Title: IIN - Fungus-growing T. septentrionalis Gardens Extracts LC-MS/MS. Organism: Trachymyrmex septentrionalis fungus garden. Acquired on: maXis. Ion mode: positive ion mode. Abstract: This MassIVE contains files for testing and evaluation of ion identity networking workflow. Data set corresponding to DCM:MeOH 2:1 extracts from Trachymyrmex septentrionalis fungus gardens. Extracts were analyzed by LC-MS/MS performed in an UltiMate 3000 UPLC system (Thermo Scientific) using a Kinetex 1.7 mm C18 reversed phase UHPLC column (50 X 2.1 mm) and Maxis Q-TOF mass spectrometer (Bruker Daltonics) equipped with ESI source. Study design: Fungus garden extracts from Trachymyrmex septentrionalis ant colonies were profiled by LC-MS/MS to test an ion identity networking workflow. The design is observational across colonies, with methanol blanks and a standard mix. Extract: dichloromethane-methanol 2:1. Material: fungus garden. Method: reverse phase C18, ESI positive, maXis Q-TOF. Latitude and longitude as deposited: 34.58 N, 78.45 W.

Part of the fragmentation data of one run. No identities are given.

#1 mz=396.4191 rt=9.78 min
158.152 | 64; 158.186 | 53; 199.968 | 54; 256.257 | 40
287.969 | 63; 291.169 | 41; 312.332 | 79; 326.336 | 100
338.342 | 46; 340.363 | 56; 341.355 | 34; 394.405 | 70

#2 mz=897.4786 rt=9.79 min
101.058 | 7; 107.048 | 56; 149.061 | 34; 163.110 | 17
163.167 | 11; 205.122 | 8; 206.128 | 9; 217.096 | 7
219.101 | 8; 219.173 | 14; 267.122 | 10; 273.083 | 10
415.178 | 24; 454.116 | 10; 457.176 | 15; 471.242 | 25
472.259 | 9; 513.251 | 7; 563.220 | 96; 563.330 | 7
563.375 | 9; 564.225 | 63; 565.226 | 9; 569.325 | 8
619.199 | 10; 619.279 | 100; 619.757 | 8; 620.304 | 43
620.544 | 7; 621.280 | 7; 675.359 | 54; 676.352 | 31
677.370 | 13; 711.285 | 12; 732.429 | 7; 823.404 | 7

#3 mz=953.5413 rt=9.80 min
107.047 | 21; 149.035 | 9; 149.061 | 8; 151.063 | 8
159.082 | 11; 163.109 | 11; 201.092 | 9; 205.119 | 9
207.124 | 12; 231.106 | 8; 297.110 | 7; 407.198 | 7
415.186 | 20; 416.173 | 6; 417.169 | 7; 471.240 | 21
514.269 | 6; 527.307 | 8; 563.226 | 100; 564.228 | 37
565.217 | 7; 619.234 | 14; 619.288 | 64; 620.300 | 7
620.338 | 8; 675.357 | 60; 676.353 | 20; 711.283 | 12
711.326 | 10; 731.423 | 36; 731.500 | 7; 732.424 | 17
733.391 | 6; 733.439 | 9; 824.469 | 7; 879.446 | 7

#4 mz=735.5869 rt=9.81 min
147.103 | 5; 161.078 | 4; 163.108 | 15; 164.104 | 8
233.135 | 6; 251.144 | 5; 269.141 | 5; 279.132 | 23
280.125 | 4; 297.137 | 9; 299.129 | 8; 301.982 | 4
346.235 | 5; 364.242 | 7; 371.193 | 5; 391.257 | 100
392.262 | 37; 409.272 | 17; 427.282 | 9; 476.360 | 4
477.375 | 4; 493.400 | 13; 511.342 | 5; 521.389 | 28
522.402 | 14; 539.394 | 8; 577.437 | 7; 623.450 | 4
651.546 | 11; 651.605 | 6; 652.538 | 5; 732.417 | 5
733.427 | 8; 733.661 | 5; 735.587 | 26

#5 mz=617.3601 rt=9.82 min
107.046 | 5; 151.983 | 5; 168.951 | 5; 203.138 | 5
218.748 | 4; 219.173 | 100; 220.175 | 21; 259.163 | 9
273.092 | 5; 310.109 | 4; 319.097 | 6; 333.044 | 6
333.111 | 7; 334.113 | 8; 335.099 | 8; 338.066 | 5
351.125 | 33; 367.650 | 5; 392.152 | 5; 421.109 | 4
422.115 | 6; 433.978 | 5; 455.986 | 5; 475.165 | 6
478.007 | 5; 495.164 | 5; 540.003 | 5; 551.281 | 4
569.281 | 6; 569.310 | 6; 596.208 | 4

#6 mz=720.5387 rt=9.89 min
124.940 | 4; 147.118 | 5; 150.140 | 6; 204.103 | 7
210.145 | 5; 234.153 | 6; 234.172 | 5; 260.123 | 4
278.141 | 23; 279.145 | 6; 322.168 | 4; 324.154 | 6
325.161 | 5; 359.204 | 4; 362.323 | 4; 385.175 | 6
390.268 | 10; 392.276 | 7; 436.267 | 28; 438.279 | 5
452.297 | 6; 453.300 | 8; 454.249 | 5; 475.331 | 4
496.295 | 41; 521.277 | 4; 548.399 | 5; 566.401 | 4
601.550 | 6; 608.416 | 57; 608.535 | 4; 609.420 | 20
610.429 | 4; 679.540 | 6; 717.468 | 7; 720.538 | 100

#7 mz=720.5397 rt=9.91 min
96.089 | 35; 137.131 | 22; 155.036 | 18; 165.099 | 20
234.155 | 22; 260.119 | 17; 270.116 | 17; 278.142 | 34
279.120 | 19; 280.122 | 17; 299.182 | 18; 320.151 | 31
324.165 | 16; 344.260 | 17; 373.274 | 22; 384.165 | 24
384.192 | 19; 390.276 | 22; 391.281 | 22; 398.109 | 21
407.242 | 20; 436.275 | 46; 496.293 | 100; 548.403 | 34
551.503 | 19; 601.545 | 18; 603.565 | 18; 608.331 | 16
608.414 | 97; 609.430 | 79; 610.439 | 31; 625.541 | 18
678.540 | 24; 717.440 | 26; 718.422 | 50; 718.494 | 21

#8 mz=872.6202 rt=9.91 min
143.083 | 6; 184.081 | 5; 185.136 | 3; 215.176 | 3
219.170 | 3; 249.147 | 3; 271.186 | 3; 272.170 | 3
290.125 | 3; 319.114 | 3; 352.161 | 3; 360.173 | 4
361.156 | 4; 362.161 | 13; 364.169 | 4; 478.314 | 4
521.235 | 3; 533.246 | 4; 534.251 | 4; 542.255 | 3
592.279 | 11; 593.278 | 16; 594.279 | 10; 607.370 | 3
701.459 | 4; 725.320 | 2; 756.490 | 3; 760.483 | 4
765.204 | 3; 811.607 | 3; 812.607 | 13; 813.594 | 5
814.597 | 5; 870.099 | 3; 870.596 | 15; 872.620 | 100

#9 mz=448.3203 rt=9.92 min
95.084 | 6; 100.116 | 9; 122.115 | 9; 163.152 | 5
174.148 | 7; 241.188 | 8; 254.117 | 16; 255.120 | 6
282.187 | 12; 282.279 | 6; 309.130 | 6; 310.176 | 14
311.184 | 9; 326.198 | 6; 327.209 | 4; 336.200 | 14
338.241 | 6; 349.219 | 14; 361.371 | 4; 366.247 | 12
367.202 | 5; 367.244 | 7; 368.261 | 6; 369.965 | 6
378.384 | 6; 390.276 | 10; 391.291 | 5; 393.262 | 9
420.331 | 5; 423.309 | 4; 433.302 | 5; 438.049 | 5
445.249 | 5; 445.297 | 6; 446.289 | 7; 448.321 | 100

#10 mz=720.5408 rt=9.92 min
117.959 | 7; 192.154 | 6; 195.102 | 6; 218.191 | 5
232.137 | 12; 234.142 | 5; 237.217 | 5; 260.129 | 10
263.237 | 6; 278.136 | 30; 324.136 | 5; 372.241 | 7
374.262 | 9; 390.258 | 9; 436.273 | 8; 437.191 | 7
451.291 | 6; 491.294 | 5; 496.286 | 20; 497.287 | 16
502.395 | 8; 548.396 | 30; 549.384 | 6; 564.388 | 6
576.506 | 7; 608.418 | 40; 609.410 | 15; 610.417 | 6
622.473 | 6; 678.470 | 6; 684.011 | 5; 710.054 | 7
717.450 | 11; 717.909 | 8; 718.459 | 6; 720.540 | 100

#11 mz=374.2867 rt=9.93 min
118.970 | 1; 148.005 | 1; 149.036 | 1; 164.049 | 1
173.141 | 1; 252.036 | 1; 311.954 | 1; 316.219 | 1
318.077 | 1; 372.264 | 1; 374.286 | 100

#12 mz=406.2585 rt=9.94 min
167.995 | 100; 168.996 | 9; 169.999 | 11; 174.979 | 18
196.095 | 9; 211.101 | 10; 236.984 | 7; 245.028 | 10
297.014 | 7
